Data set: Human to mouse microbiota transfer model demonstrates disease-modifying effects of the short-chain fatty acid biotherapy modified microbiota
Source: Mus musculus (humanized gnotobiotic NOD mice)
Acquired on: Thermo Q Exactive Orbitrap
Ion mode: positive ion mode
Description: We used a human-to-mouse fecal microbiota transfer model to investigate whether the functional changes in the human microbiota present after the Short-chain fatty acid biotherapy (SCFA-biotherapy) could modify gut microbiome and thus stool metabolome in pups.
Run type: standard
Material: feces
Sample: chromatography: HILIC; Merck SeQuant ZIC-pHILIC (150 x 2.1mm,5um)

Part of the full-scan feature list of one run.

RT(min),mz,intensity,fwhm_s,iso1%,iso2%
16.16,212.0616,2.6e5,9,-,-
16.16,340.1909,2.5e5,6,-,-
16.16,100.1121,2.5e5,31,-,-
16.16,212.1381,1.7e5,11,-,-
16.16,277.7313,1.4e5,31,-,-
16.16,291.0927,1.2e5,27,-,-
16.16,227.1387,1.1e5,7,-,-
16.17,290.8850,1.4e5,58,-,-
16.17,302.8991,9.7e4,11,-,-
16.17,212.1758,8.5e4,24,-,-
16.19,340.3153,1.8e5,12,-,-
16.19,121.0627,1.4e5,17,-,-
16.19,458.8303,9.7e4,19,-,-
16.19,139.0238,8.9e4,69,-,-
16.20,331.1539,2.8e5,15,-,-
16.20,350.8389,1.1e5,36,-,-
16.20,146.9258,1.0e5,82,-,-
16.20,160.1811,1.0e5,101,-,-
16.20,139.0125,8.8e4,156,-,-
16.20,238.1807,8.4e4,21,-,-
16.20,393.3124,8.1e4,7,-,-
16.22,313.1761,1.0e5,48,-,-
16.22,360.1817,8.9e4,11,-,-
16.22,158.0217,8.7e4,11,-,-
16.22,212.1646,7.8e4,31,-,-
16.22,253.1800,7.4e4,11,-,-
16.24,120.0748,3.3e5,11,-,-
16.24,120.0488,1.9e5,11,-,-
16.24,212.0555,1.2e5,5,-,-
16.24,120.0307,8.4e4,16,-,-
16.24,252.1589,8.1e4,52,-,-
16.24,101.1075,7.6e4,12,-,-
16.25,120.0814,2.6e5,9,-,-
16.25,212.1295,2.0e5,4,-,-
16.25,413.7914,1.8e5,17,-,-
16.25,340.1781,1.2e5,6,-,-
16.25,149.1176,1.0e5,213,-,-
16.25,172.1701,9.6e4,58,-,-
16.25,318.8434,9.3e4,42,-,-
16.25,106.9717,9.0e4,22,-,-
